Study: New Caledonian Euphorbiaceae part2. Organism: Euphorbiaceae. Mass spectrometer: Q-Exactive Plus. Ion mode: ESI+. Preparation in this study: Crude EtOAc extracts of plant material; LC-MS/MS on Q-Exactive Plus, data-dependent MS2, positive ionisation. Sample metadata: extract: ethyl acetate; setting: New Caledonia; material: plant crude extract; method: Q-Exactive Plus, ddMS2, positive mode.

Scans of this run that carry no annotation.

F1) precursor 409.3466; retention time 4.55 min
mz <- c(81.0704, 95.0859, 107.0858, 109.1015, 121.1013, 149.1324, 177.1636, 187.1483, 189.1640, 203.1793)
intensity <- c(48, 100, 62, 49, 54, 65, 52, 50, 46, 43)

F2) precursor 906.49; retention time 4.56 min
mz <- c(65.9024, 203.1804, 301.0888, 302.0943, 433.1312, 434.1359, 451.1431, 627.3889, 628.3935, 906.4897)
intensity <- c(4, 2, 22, 4, 12, 2, 5, 7, 4, 100)

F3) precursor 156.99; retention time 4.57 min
mz <- c(74.9380, 78.9975, 92.9485, 97.0079, 106.9922, 115.9642, 125.0026, 126.9555, 133.9746)
intensity <- c(30, 14, 10, 30, 80, 100, 85, 3, 17)

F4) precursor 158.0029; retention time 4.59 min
mz <- c(55.9351, 74.9381, 78.9975, 97.0079, 106.9922, 115.9643, 117.9597, 125.0026, 128.9508, 135.9453)
intensity <- c(13, 8, 19, 29, 100, 23, 12, 98, 18, 8)

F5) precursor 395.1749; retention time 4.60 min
mz <- c(98.0967, 99.1002, 182.1538, 311.1166, 312.1205)
intensity <- c(100, 4, 17, 54, 4)

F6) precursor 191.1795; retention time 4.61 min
mz <- c(69.0705, 93.0702, 95.0858, 105.9632, 107.0858, 109.1014, 121.1013, 135.1167, 149.1324, 191.1792)
intensity <- c(29, 25, 68, 24, 51, 71, 69, 94, 37, 100)

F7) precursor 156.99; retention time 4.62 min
mz <- c(74.9380, 78.9975, 92.9484, 97.0079, 106.9922, 110.0715, 115.9642, 125.0026, 133.9745)
intensity <- c(32, 15, 10, 28, 76, 3, 100, 87, 18)

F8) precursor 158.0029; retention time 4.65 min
mz <- c(55.9351, 74.9380, 78.9975, 97.0079, 106.9921, 115.9642, 117.9595, 125.0025, 128.9507, 135.9452)
intensity <- c(13, 9, 18, 31, 99, 25, 11, 100, 15, 8)

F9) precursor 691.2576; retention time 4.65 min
mz <- c(63.9968, 64.0005, 69.0698, 365.1244, 423.0509, 436.2522, 691.2570)
intensity <- c(36, 14, 3, 4, 4, 4, 100)

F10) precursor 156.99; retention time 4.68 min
mz <- c(74.9380, 78.9974, 92.9484, 97.0079, 106.9921, 115.9641, 125.0025, 133.9745)
intensity <- c(33, 14, 10, 24, 70, 100, 79, 18)

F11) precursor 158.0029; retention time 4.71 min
mz <- c(55.9351, 74.9380, 78.9975, 97.0079, 106.9922, 115.9642, 117.9596, 125.0025, 128.9507, 135.9453)
intensity <- c(12, 9, 18, 32, 100, 26, 12, 99, 15, 7)

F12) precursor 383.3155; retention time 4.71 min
mz <- c(57.0706, 67.0548, 69.0704, 71.0861, 81.0703, 83.0860, 93.0700, 95.0859, 109.1011, 121.1013)
intensity <- c(38, 49, 41, 39, 69, 34, 35, 100, 44, 51)

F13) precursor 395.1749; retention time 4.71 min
mz <- c(96.0811, 98.0967, 182.1535, 311.1167)
intensity <- c(3, 100, 17, 52)

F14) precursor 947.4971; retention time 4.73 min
mz <- c(215.0534, 343.0996, 475.1418, 493.1520, 583.3967, 627.3861, 773.4449, 887.4814, 903.5037, 947.4967)
intensity <- c(1, 14, 10, 4, 2, 6, 1, 1, 5, 100)

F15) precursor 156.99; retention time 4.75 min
mz <- c(74.9381, 78.9975, 92.9485, 97.0080, 106.9923, 115.9643, 125.0027, 133.9747)
intensity <- c(31, 13, 11, 25, 70, 100, 77, 18)

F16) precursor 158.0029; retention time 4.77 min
mz <- c(55.9351, 74.9381, 78.9975, 97.0079, 106.9922, 115.9643, 117.9597, 125.0026, 128.9509, 135.9453)
intensity <- c(12, 10, 20, 33, 99, 24, 13, 100, 14, 6)

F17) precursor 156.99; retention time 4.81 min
mz <- c(74.9380, 78.9975, 92.9483, 97.0079, 106.9921, 115.9642, 125.0025, 133.9745)
intensity <- c(31, 12, 10, 20, 62, 100, 64, 17)

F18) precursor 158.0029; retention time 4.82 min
mz <- c(55.9351, 74.9381, 78.9975, 97.0079, 106.9922, 115.9642, 117.9596, 125.0026, 128.9508, 135.9454)
intensity <- c(11, 9, 18, 31, 96, 24, 13, 100, 15, 7)

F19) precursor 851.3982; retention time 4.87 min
mz <- c(63.9617, 437.1931, 438.1980)
intensity <- c(17, 100, 15)

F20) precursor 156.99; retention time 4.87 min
mz <- c(74.9381, 78.9975, 92.9484, 97.0079, 106.9922, 115.9642, 125.0026, 133.9746)
intensity <- c(33, 12, 11, 23, 65, 100, 71, 18)

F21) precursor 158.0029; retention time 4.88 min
mz <- c(55.9351, 74.9381, 78.9975, 97.0079, 106.9922, 115.9642, 117.9596, 125.0026, 128.9508, 135.9454)
intensity <- c(10, 11, 19, 32, 100, 30, 14, 99, 13, 6)

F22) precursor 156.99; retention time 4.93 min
mz <- c(74.9381, 78.9975, 92.9485, 97.0079, 106.9922, 115.9642, 125.0026, 133.9746)
intensity <- c(31, 9, 10, 17, 54, 100, 61, 16)

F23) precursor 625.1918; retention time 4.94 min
mz <- c(123.0441, 169.0494, 183.0652, 193.0494, 377.0655, 441.1236, 469.1282, 487.1393, 529.1492, 547.1593)
intensity <- c(32, 64, 48, 46, 100, 59, 79, 55, 38, 45)

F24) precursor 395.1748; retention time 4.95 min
mz <- c(57.0705, 98.0967, 120.0805, 182.1540, 197.2009, 311.1167, 312.1194, 377.3510, 395.1725)
intensity <- c(3, 100, 4, 14, 11, 53, 4, 5, 3)

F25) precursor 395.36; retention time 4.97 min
mz <- c(98.0967, 180.1740, 182.1537, 197.2011, 198.1852, 198.2043, 311.1169, 312.1183, 377.3521, 395.3630)
intensity <- c(100, 5, 13, 76, 4, 5, 45, 4, 31, 25)

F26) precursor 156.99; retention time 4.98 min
mz <- c(74.9380, 78.9974, 92.9483, 97.0079, 106.9921, 115.9641, 125.0025, 133.9745)
intensity <- c(32, 10, 10, 19, 54, 100, 63, 18)

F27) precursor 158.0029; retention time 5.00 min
mz <- c(55.9351, 74.9380, 78.9975, 97.0079, 106.9922, 115.9642, 117.9596, 125.0026, 128.9507, 135.9454)
intensity <- c(10, 11, 17, 31, 89, 30, 14, 100, 11, 5)

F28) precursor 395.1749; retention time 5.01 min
mz <- c(57.0704, 98.0967, 182.1538, 197.2009, 311.1166, 377.3513, 395.1727)
intensity <- c(4, 100, 18, 10, 54, 4, 4)

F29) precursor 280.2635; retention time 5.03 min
mz <- c(55.0549, 67.0548, 69.0705, 79.0550, 81.0704, 83.0859, 93.0704, 95.0859, 109.1014, 280.2633)
intensity <- c(30, 61, 43, 32, 76, 38, 33, 65, 31, 100)

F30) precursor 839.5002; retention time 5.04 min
mz <- c(213.8193, 518.2960, 519.2922, 562.7499, 573.3361, 601.3365, 632.3708, 645.3893, 811.4905, 839.5001)
intensity <- c(4, 49, 4, 4, 7, 7, 19, 8, 20, 100)
